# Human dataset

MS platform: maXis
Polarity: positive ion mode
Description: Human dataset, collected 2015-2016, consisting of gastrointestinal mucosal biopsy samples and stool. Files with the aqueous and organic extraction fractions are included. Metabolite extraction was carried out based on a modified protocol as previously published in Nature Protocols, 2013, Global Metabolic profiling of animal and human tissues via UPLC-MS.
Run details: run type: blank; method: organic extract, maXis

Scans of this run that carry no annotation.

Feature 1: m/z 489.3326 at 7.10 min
strong (>30%): 489.334
medium (5-30%): 158.961 165.092 170.157 213.929 257.225 295.132 319.119 321.131 336.120 337.129 338.120 402.958 487.307

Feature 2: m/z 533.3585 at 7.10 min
strong (>30%): 533.359
medium (5-30%): 119.083 147.102 147.119 166.103 177.108 238.999 254.922 343.192 365.155 381.147 472.346 481.096 490.828

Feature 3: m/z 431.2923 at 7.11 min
strong (>30%): 429.276 431.293
medium (5-30%): 95.087 153.036 158.979 170.990 172.126 177.116 179.031 246.865 249.078 252.876 304.723 400.377

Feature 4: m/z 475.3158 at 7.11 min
strong (>30%): 475.319
medium (5-30%): 134.996 158.033 172.090 172.112 196.107 201.057 207.122 222.144 291.316 337.130 343.181 407.340 473.300

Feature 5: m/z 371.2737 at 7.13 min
strong (>30%): 371.272
medium (5-30%): 101.059 107.974 111.047 129.055 134.957 141.108 153.019 160.991 172.991 209.101 224.110 268.258 326.178

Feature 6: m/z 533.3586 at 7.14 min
strong (>30%): 533.359
medium (5-30%): 109.098 176.110 199.209 211.118 229.077 314.174 318.789 357.309 359.341 367.180 381.149 478.373 491.318

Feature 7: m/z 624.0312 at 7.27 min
strong (>30%): 622.029
medium (5-30%): 477.989 540.005
weak (<5%): 393.970 455.986 475.992 558.015

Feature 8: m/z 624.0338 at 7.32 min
strong (>30%): 622.029
medium (5-30%): 477.989 540.005
weak (<5%): 393.970 455.985 558.015

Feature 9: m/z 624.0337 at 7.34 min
strong (>30%): 622.029
medium (5-30%): 477.986 540.005 558.015
weak (<5%): 393.969 415.972 455.986

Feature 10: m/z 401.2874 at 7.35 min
strong (>30%): 115.961 117.960 401.287
medium (5-30%): 113.963 133.974 149.989 159.968 222.860 227.924 238.875 247.935 331.955 373.962 393.965

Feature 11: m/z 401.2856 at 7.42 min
strong (>30%): 115.961 117.960 229.919 373.966 397.963 401.287
medium (5-30%): 131.972 133.971 159.970 246.928 247.933 248.985 326.982 331.953

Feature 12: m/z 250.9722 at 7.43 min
strong (>30%): 115.961
medium (5-30%): 112.970 116.962 133.968 134.972 136.099 153.956 178.908 192.982 194.121 196.920 220.118 243.869 248.008

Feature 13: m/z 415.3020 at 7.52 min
strong (>30%): 415.300
medium (5-30%): 97.971 109.101 139.070 141.960 149.940 196.861 198.998 201.101 212.054 249.076 249.102 333.844 413.170

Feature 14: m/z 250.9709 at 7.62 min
strong (>30%): 115.961
medium (5-30%): 93.069 116.966 117.959 125.095 127.863 131.932 132.904 133.969 144.867 167.918 182.081 191.887 234.843

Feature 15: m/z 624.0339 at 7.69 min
strong (>30%): 622.029
medium (5-30%): 477.988 540.005 558.015
weak (<5%): 393.970 455.986 475.992 624.034

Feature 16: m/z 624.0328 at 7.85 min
strong (>30%): 622.029
medium (5-30%): 477.988 540.005
weak (<5%): 393.969 455.986 475.993 558.015 624.031

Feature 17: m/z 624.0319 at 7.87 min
strong (>30%): 622.029
medium (5-30%): 477.989 540.005
weak (<5%): 393.970 455.986 475.991 558.014

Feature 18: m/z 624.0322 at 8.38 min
strong (>30%): 622.029
medium (5-30%): 477.988 540.004
weak (<5%): 393.970 475.991 558.014

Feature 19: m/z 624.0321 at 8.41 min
strong (>30%): 622.028
medium (5-30%): 540.004
weak (<5%): 477.988 558.015

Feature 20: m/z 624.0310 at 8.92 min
strong (>30%): 622.029
medium (5-30%): 540.005
weak (<5%): 393.968 477.988 558.015

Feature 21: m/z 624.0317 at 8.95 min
strong (>30%): 622.029
medium (5-30%): 477.988 540.004
weak (<5%): 558.014

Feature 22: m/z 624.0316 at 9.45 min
strong (>30%): 622.029
medium (5-30%): 540.004
weak (<5%): 393.970 455.987 477.988 558.016

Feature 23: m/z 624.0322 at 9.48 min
strong (>30%): 622.029
medium (5-30%): 540.005
weak (<5%): 393.969 477.988 558.014

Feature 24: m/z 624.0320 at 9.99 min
strong (>30%): 622.029
medium (5-30%): 477.988 540.004 558.016
weak (<5%): 393.970 475.992

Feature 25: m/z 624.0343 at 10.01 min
strong (>30%): 622.029
medium (5-30%): 477.988 540.004
weak (<5%): 393.970 455.987 475.994 558.015

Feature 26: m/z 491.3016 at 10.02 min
strong (>30%): 337.130
medium (5-30%): 140.002 140.096 187.020 202.094 254.261 276.804 335.833 338.132 375.757 394.074 433.139 438.821 489.326

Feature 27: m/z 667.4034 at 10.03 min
strong (>30%): 622.028
medium (5-30%): 513.236 540.010 623.031 665.407
weak (<5%): 259.976 381.796 415.977 429.008 475.878 477.990 558.036 594.394 665.437

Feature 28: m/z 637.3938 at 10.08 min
strong (>30%): 469.208
medium (5-30%): 468.202 470.210 471.205 637.398
weak (<5%): 285.956 375.195 413.173 443.773 459.006 469.310 470.268 480.098 530.645

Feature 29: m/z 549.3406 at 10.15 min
strong (>30%): 381.155
medium (5-30%): 99.064 124.079 133.085 148.086 172.025 182.905 251.048 313.198 380.141 380.796 382.161 383.151 547.323

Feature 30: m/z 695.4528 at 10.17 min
strong (>30%): 695.454
weak (<5%): 124.079 133.090 153.907 230.127 273.122 284.992 335.243 339.197 380.857 513.232 537.879 543.062 693.511
